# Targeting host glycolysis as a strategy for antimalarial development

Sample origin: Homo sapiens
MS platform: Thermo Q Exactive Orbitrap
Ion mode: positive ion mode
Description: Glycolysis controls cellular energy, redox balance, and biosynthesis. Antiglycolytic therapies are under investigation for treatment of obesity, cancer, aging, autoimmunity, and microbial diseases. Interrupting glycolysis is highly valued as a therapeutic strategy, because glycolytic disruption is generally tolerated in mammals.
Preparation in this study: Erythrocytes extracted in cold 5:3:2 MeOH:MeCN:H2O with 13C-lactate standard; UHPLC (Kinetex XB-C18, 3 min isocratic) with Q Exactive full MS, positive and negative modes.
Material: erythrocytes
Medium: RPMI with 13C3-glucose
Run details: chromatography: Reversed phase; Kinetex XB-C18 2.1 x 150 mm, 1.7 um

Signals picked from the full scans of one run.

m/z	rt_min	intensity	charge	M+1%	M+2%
74.061	0.05	1.1e7	-	-	-
79.022	0.15	1.4e8	-	-	-
100.076	0.15	1.1e7	-	-	-
74.061	0.20	1.1e7	-	-	-
79.022	0.22	1.2e8	-	-	-
79.022	0.31	1.2e8	-	-	-
81.018	0.32	5.7e6	-	-	-
74.061	0.40	1.2e7	-	-	-
100.076	0.40	1.0e7	-	-	-
81.018	0.40	5.9e6	-	-	-
79.022	0.43	9.9e7	-	-	-
79.022	0.46	1.1e8	-	-	-
131.118	0.49	9.0e6	-	-	-
81.018	0.50	5.3e6	-	-	-
100.076	0.53	8.9e6	-	-	-
79.019	0.56	1.1e6	-	-	-
79.022	0.59	9.3e7	-	-	-
79.022	0.61	1.1e8	-	-	-
74.061	0.61	1.1e7	-	-	-
100.076	0.61	8.9e6	-	-	-
74.061	0.69	9.3e6	-	-	-
79.020	0.69	5.9e5	-	-	-
158.961	0.75	5.5e6	-	-	-
135.946	0.75	7.2e5	-	-	-
140.951	0.75	3.9e5	-	-	-
79.022	0.76	9.1e7	-	-	-
148.977	0.76	1.6e6	-	-	-
146.961	0.76	9.0e5	-	-	-
116.972	0.76	7.6e5	-	-	-
171.993	0.76	7.3e5	-	-	-
139.988	0.76	6.8e5	-	-	-
131.118	0.77	1.0e7	-	-	-
169.977	0.77	6.7e5	-	-	-
199.988	0.77	6.4e5	-	-	-
79.022	0.82	9.7e7	-	-	-
128.951	0.84	2.9e6	-	-	-
186.956	0.84	1.8e6	-	-	-
130.967	0.84	1.6e6	-	-	-
125.961	0.84	5.1e5	-	-	-
111.021	0.86	6.7e5	-	-	-
110.021	0.86	3.8e5	-	-	-
99.513	0.87	1.6e6	-	-	-
176.972	0.87	9.7e5	-	-	-
79.024	0.87	6.7e5	-	-	-
139.982	0.87	3.6e5	-	-	-
100.511	0.91	5.9e5	-	-	-
113.964	0.94	3.8e6	1	2	20
98.513	0.94	1.3e6	-	-	-
131.974	0.94	8.6e5	-	-	-
154.990	0.94	8.5e5	-	-	-
83.038	0.94	5.6e5	-	-	-
107.951	0.95	5.4e5	-	-	-
82.538	0.96	1.3e7	-	-	-
141.959	0.96	2.8e6	-	-	-
159.969	0.96	1.3e6	-	-	-
182.985	0.96	1.1e6	-	-	-
184.986	0.96	1.1e6	-	-	-
161.970	0.96	6.3e5	-	-	-
143.959	0.96	4.9e5	-	-	-
186.981	0.96	4.5e5	-	-	-
94.546	0.96	4.5e5	-	-	-
163.940	0.96	4.2e5	-	-	-
251.829	0.96	3.9e5	-	-	-
110.009	0.97	1.3e7	1	3	16
227.945	0.97	6.1e5	1	25	-
252.163	0.97	5.5e5	-	-	-
141.007	0.97	4.8e5	-	-	-
179.991	0.97	4.8e5	-	-	-
117.991	0.97	4.5e5	-	-	-
70.014	0.98	1.4e6	-	-	-
145.035	0.98	6.2e5	-	-	-
72.082	0.98	5.6e5	-	-	-
168.445	0.98	5.0e5	3	18	-
102.971	0.98	4.7e5	-	-	-
97.992	0.98	4.6e5	-	-	-
163.045	0.98	4.0e5	-	-	-
203.077	0.98	3.8e5	-	-	-
250.961	0.98	3.6e5	-	-	-
128.019	0.99	3.5e7	1	3	14
82.538	0.99	3.3e7	1	1	-
151.035	0.99	2.7e7	1	5	15
94.046	0.99	1.3e7	-	-	-
100.025	0.99	1.2e7	1	2	16
123.041	0.99	1.1e7	1	4	14
71.030	0.99	6.2e6	-	-	-
82.015	0.99	5.4e6	1	13	14
83.537	0.99	5.2e6	-	-	-
105.004	0.99	5.1e6	1	13	15
129.020	0.99	4.5e6	1	9	8
83.038	0.99	4.2e6	-	-	-
73.533	0.99	4.0e6	-	-	-
152.036	0.99	3.2e6	1	10	7
146.030	0.99	2.7e6	1	11	15
118.035	0.99	2.5e6	1	15	17
125.987	0.99	2.4e6	-	-	-
83.040	0.99	2.3e6	-	-	-
90.527	0.99	2.3e6	-	-	-
79.019	0.99	2.2e6	-	-	-
101.031	0.99	2.0e6	-	-	-
95.045	0.99	1.8e6	-	-	-
